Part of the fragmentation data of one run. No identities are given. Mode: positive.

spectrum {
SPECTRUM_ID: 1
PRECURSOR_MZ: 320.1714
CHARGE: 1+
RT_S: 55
# mz,RA [%]
108.9604,10
122.0951,13
140.9140,30
140.9519,12
190.9197,37
202.8977,13
203.1690,9
216.9114,25
220.9172,100
295.1924,24
}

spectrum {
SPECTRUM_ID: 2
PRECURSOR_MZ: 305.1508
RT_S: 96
# mz,RA [%]
105.0335,64
125.9822,66
126.9867,45
127.9998,59
128.9867,100
129.9922,85
131.0104,62
143.0105,60
144.0144,47
186.0566,72
}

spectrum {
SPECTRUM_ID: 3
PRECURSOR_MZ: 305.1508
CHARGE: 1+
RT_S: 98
# mz,RA [%]
114.9802,22
116.8743,20
128.9936,100
130.9979,30
143.0107,52
145.0267,71
146.0102,33
155.0110,32
157.0103,65
186.0671,21
}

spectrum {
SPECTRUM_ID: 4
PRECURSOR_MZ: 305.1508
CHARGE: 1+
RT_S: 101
# mz,RA [%]
111.0761,66
112.0852,36
128.9457,47
128.9888,67
130.8720,32
136.9185,35
156.0054,100
156.8634,38
157.0258,64
184.8926,49
}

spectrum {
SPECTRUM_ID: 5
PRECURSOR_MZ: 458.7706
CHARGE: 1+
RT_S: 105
# mz,RA [%]
113.0794,31
113.1109,7
122.9205,100
142.8757,6
250.8114,56
250.9986,7
253.8903,7
261.1545,24
303.1805,41
368.7179,15
}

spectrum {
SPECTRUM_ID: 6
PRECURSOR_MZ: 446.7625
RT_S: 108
# mz,RA [%]
174.8971,11
176.8890,1
212.8517,100
213.0459,1
214.8500,31
}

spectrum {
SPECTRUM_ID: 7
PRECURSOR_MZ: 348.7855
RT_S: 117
# mz,RA [%]
125.0378,30
126.9481,9
152.1072,13
157.1182,10
204.0905,10
212.8466,100
214.8482,26
239.2134,9
316.2946,10
316.8942,9
}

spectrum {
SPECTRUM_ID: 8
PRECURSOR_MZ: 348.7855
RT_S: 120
# mz,RA [%]
115.9952,5
208.9852,4
212.8514,100
213.1426,14
213.1881,4
214.8419,27
214.9043,5
221.0834,4
248.0858,4
346.3789,6
}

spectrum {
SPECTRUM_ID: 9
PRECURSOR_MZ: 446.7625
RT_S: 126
# mz,RA [%]
112.8922,5
174.8950,12
176.8909,3
212.8512,100
212.9641,1
213.0184,1
213.1864,1
213.2573,2
213.7634,1
214.8493,29
}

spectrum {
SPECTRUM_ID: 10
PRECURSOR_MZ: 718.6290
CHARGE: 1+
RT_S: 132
# mz,RA [%]
174.8962,9
212.8515,100
214.8501,19
292.8161,3
330.7747,58
332.7749,18
348.7812,8
368.7336,4
448.6934,7
450.6954,5
}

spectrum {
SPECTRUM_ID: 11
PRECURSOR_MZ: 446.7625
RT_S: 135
# mz,RA [%]
156.8805,3
174.8919,11
212.8512,100
212.9575,2
213.0320,1
213.2028,1
214.8495,17
292.8073,1
}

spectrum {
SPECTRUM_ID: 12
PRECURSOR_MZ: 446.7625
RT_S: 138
# mz,RA [%]
131.0234,2
156.8831,4
174.8944,11
176.8965,4
212.8513,100
213.0277,1
214.8520,25
356.1835,2
}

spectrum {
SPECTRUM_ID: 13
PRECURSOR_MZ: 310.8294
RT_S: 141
# mz,RA [%]
136.9378,13
142.0724,26
146.8888,25
185.8775,100
199.1104,9
202.9077,16
212.8542,10
213.9005,29
237.0984,31
267.8783,9
}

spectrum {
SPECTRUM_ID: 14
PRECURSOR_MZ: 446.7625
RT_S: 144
# mz,RA [%]
118.9145,3
130.1033,3
156.8883,6
174.8943,30
176.8810,4
210.0233,4
212.8515,100
214.8472,21
216.8981,2
328.2054,2
}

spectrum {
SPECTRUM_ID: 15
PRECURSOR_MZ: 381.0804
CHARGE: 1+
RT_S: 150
# mz,RA [%]
112.1168,100
136.9312,10
163.0782,29
192.0258,11
194.1331,45
220.9173,25
274.9330,19
282.8627,10
288.9279,14
367.1010,10
}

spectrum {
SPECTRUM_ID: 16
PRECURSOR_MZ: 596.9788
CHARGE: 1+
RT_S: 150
# mz,RA [%]
129.1390,28
156.8842,100
218.9325,56
254.8612,61
256.8539,11
368.7243,38
377.9378,12
379.1641,15
424.8280,11
463.7039,10
}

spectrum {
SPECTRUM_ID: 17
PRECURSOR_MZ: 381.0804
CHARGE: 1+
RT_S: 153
# mz,RA [%]
112.1093,100
118.0842,32
186.9081,24
202.8996,22
207.1050,18
220.9196,20
223.8258,27
254.8326,42
258.8692,45
264.8944,12
}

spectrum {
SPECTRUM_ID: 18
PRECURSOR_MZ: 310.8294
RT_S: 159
# mz,RA [%]
102.9400,42
118.9179,57
128.0985,28
129.0977,17
136.0424,14
136.9319,100
148.9055,29
154.8948,21
198.0939,46
202.9096,26
}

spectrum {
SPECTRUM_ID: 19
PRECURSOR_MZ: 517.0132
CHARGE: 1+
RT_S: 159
# mz,RA [%]
111.0030,27
115.0864,30
120.0756,100
156.8965,16
174.8980,38
176.8932,18
229.0563,26
272.8844,30
340.8730,35
406.2540,31
}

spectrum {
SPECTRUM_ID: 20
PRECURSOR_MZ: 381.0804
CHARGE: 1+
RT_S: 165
# mz,RA [%]
112.1106,83
116.0708,43
129.1398,98
138.9250,58
140.0767,50
160.9058,35
202.9080,28
220.9211,100
231.1295,28
234.8736,42
}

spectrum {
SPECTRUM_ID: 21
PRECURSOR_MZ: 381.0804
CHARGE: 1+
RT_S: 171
# mz,RA [%]
112.1111,75
202.9061,73
214.8473,14
215.8641,22
220.9236,100
244.9253,15
251.1110,15
282.8775,49
304.8382,27
327.1646,31
}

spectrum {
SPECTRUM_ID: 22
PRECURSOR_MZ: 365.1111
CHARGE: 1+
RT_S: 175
# mz,RA [%]
136.9338,37
150.9037,28
200.9263,45
202.9051,29
214.8563,100
220.9161,25
232.8608,57
234.1292,40
234.8661,18
240.8322,25
}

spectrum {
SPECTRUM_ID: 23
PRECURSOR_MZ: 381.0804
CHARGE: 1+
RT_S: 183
# mz,RA [%]
112.1126,52
136.9290,41
138.1237,32
186.9095,44
202.9065,39
220.9222,100
250.1286,18
276.8307,25
280.8913,25
282.8767,68
}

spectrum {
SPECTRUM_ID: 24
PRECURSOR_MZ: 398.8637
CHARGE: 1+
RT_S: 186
# mz,RA [%]
111.0747,21
136.0727,32
152.1010,24
216.9010,23
220.9178,100
270.8144,30
282.8796,79
283.7275,38
284.8711,48
359.7047,26
}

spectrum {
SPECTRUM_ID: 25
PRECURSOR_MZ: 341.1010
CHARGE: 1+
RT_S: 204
# mz,RA [%]
105.0397,19
122.9822,41
129.0672,36
184.8956,55
194.1209,24
202.9096,100
219.9278,30
220.9189,80
235.0840,25
238.8811,48
}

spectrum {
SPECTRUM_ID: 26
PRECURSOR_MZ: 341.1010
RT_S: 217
# mz,RA [%]
110.0730,26
121.9522,27
142.9511,37
188.1165,25
198.1021,16
202.9063,100
215.8668,31
218.9333,16
220.9110,54
294.7917,17
}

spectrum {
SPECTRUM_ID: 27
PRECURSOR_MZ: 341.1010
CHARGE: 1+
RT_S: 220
# mz,RA [%]
136.9308,16
140.9294,22
159.8966,21
184.8924,23
202.9059,73
204.9156,27
220.9194,100
222.9113,26
228.8861,33
245.8996,12
}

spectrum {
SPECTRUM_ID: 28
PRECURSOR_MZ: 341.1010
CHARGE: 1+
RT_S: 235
# mz,RA [%]
118.9168,30
136.9209,7
164.9510,8
184.9178,11
202.9112,100
220.9178,13
222.9136,29
245.8851,12
248.9835,10
254.8420,13
}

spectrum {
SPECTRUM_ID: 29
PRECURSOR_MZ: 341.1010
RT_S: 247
# mz,RA [%]
136.9325,6
142.8966,20
159.8966,6
160.9443,5
184.8975,16
188.9119,12
202.9101,100
220.9152,48
222.8632,12
303.9874,8
}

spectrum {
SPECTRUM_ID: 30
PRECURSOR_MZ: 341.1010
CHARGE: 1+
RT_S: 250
# mz,RA [%]
133.0840,18
156.8780,8
180.9043,7
182.9474,14
184.8933,12
202.9079,100
220.9173,90
222.9117,40
232.8691,14
241.8831,11
}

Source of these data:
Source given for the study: Homo sapiens
Acquired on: 6530 QTOF
Data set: sildenafil human invitro metabolites as time
